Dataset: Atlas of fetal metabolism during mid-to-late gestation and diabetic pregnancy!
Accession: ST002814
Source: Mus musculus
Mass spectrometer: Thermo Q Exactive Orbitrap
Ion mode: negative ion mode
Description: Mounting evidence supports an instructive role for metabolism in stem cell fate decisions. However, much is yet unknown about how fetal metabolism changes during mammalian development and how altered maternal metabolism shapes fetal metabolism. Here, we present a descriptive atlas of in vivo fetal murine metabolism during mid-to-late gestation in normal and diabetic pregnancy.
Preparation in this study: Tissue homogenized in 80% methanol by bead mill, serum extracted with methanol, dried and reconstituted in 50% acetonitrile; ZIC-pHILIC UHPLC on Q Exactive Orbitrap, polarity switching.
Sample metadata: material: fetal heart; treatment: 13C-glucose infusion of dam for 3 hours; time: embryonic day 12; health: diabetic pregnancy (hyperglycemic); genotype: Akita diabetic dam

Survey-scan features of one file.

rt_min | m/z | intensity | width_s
22.85 | 339.198 | 9.0e4 | 23
22.85 | 194.904 | 8.2e4 | 26
22.85 | 314.885 | 6.5e4 | 167
22.85 | 354.877 | 4.2e4 | 171
22.85 | 221.153 | 3.1e4 | 20
22.85 | 332.895 | 2.7e4 | 26
22.85 | 376.859 | 2.7e4 | 178
22.85 | 361.258 | 2.4e4 | 23
22.85 | 311.294 | 2.4e4 | 26
22.85 | 447.994 | 1.8e4 | 167
22.85 | 253.143 | 1.8e4 | 16
22.85 | 207.011 | 1.7e4 | 23
22.85 | 148.951 | 1.5e4 | 16
22.85 | 525.970 | 1.4e4 | 37
22.85 | 207.049 | 1.2e4 | 54
22.85 | 520.806 | 1.1e4 | 20
22.85 | 315.884 | 1.1e4 | 91
22.85 | 234.149 | 1.1e4 | 26
22.85 | 195.904 | 1.1e4 | 13
22.85 | 271.227 | 9.8e3 | 30
22.85 | 282.251 | 9.3e3 | 20
22.85 | 142.994 | 8.5e3 | 104
22.91 | 328.923 | 1.2e5 | 47
22.91 | 235.120 | 9.1e4 | 23
22.91 | 297.152 | 8.9e4 | 23
22.91 | 406.900 | 6.3e4 | 37
22.91 | 292.191 | 4.6e4 | 23
22.91 | 316.906 | 3.5e4 | 17
22.91 | 265.147 | 3.4e4 | 20
22.91 | 318.903 | 3.2e4 | 17
22.91 | 182.926 | 3.1e4 | 44
22.91 | 182.895 | 3.1e4 | 34
22.91 | 134.971 | 2.4e4 | 89
22.91 | 174.953 | 2.0e4 | 30
22.91 | 392.862 | 1.9e4 | 26
22.91 | 414.843 | 1.8e4 | 34
22.91 | 276.195 | 1.5e4 | 17
22.91 | 110.998 | 1.4e4 | 13
22.91 | 547.953 | 1.4e4 | 33
22.91 | 257.238 | 1.3e4 | 145
22.91 | 194.938 | 1.2e4 | 101
22.91 | 274.180 | 9.8e3 | 13
22.97 | 490.872 | 1.4e5 | 17
22.97 | 235.180 | 1.2e5 | 20
22.97 | 189.130 | 8.3e4 | 17
22.97 | 488.875 | 7.1e4 | 17
22.97 | 494.866 | 4.3e4 | 17
22.97 | 226.180 | 3.4e4 | 48
22.97 | 154.945 | 3.4e4 | 30
22.97 | 184.989 | 2.9e4 | 40
22.97 | 173.956 | 2.6e4 | 33
22.97 | 160.075 | 2.6e4 | 20
22.97 | 143.914 | 2.2e4 | 23
22.97 | 248.164 | 2.0e4 | 23
22.97 | 430.869 | 1.9e4 | 13
22.97 | 355.999 | 1.9e4 | 61
22.97 | 207.138 | 1.3e4 | 16
22.97 | 527.130 | 1.1e4 | 30
22.97 | 194.081 | 1.1e4 | 72
22.97 | 169.052 | 9.1e3 | 34
22.97 | 378.044 | 8.6e3 | 23
23.02 | 184.951 | 4.1e4 | 81
23.02 | 248.972 | 3.7e4 | 17
23.02 | 247.180 | 3.5e4 | 17
23.02 | 133.064 | 2.8e4 | 20
23.02 | 336.326 | 2.7e4 | 20
23.02 | 236.164 | 2.5e4 | 20
23.02 | 185.027 | 2.2e4 | 103
23.02 | 329.287 | 2.2e4 | 20
23.02 | 232.923 | 2.1e4 | 27
23.02 | 278.186 | 1.8e4 | 13
23.02 | 195.101 | 1.8e4 | 27
23.02 | 184.924 | 1.7e4 | 17
23.02 | 444.196 | 1.5e4 | 66
23.02 | 632.169 | 1.1e4 | 51
23.02 | 208.933 | 1.0e4 | 46
23.02 | 182.922 | 1.0e4 | 27
23.02 | 214.069 | 9.8e3 | 34
23.02 | 208.041 | 8.9e3 | 61
23.02 | 107.932 | 8.2e3 | 20
23.08 | 182.954 | 1.3e5 | 132
23.08 | 114.935 | 5.5e4 | 52
23.08 | 182.946 | 4.9e4 | 48
23.08 | 233.190 | 3.4e4 | 13
23.08 | 167.117 | 2.9e4 | 34
23.08 | 123.900 | 2.0e4 | 44
23.08 | 158.910 | 1.9e4 | 20
23.08 | 160.910 | 1.8e4 | 31
23.08 | 166.047 | 1.6e4 | 24
23.08 | 219.138 | 1.1e4 | 20
23.08 | 166.038 | 1.1e4 | 38
23.08 | 167.081 | 1.1e4 | 20
23.13 | 182.980 | 5.9e4 | 52
23.13 | 182.898 | 4.7e4 | 37
23.13 | 163.111 | 3.2e4 | 14
23.13 | 183.080 | 1.7e4 | 14
23.13 | 184.977 | 1.6e4 | 52
23.13 | 166.110 | 1.1e4 | 17
23.13 | 146.964 | 9.8e3 | 21
23.13 | 219.210 | 8.5e3 | 125
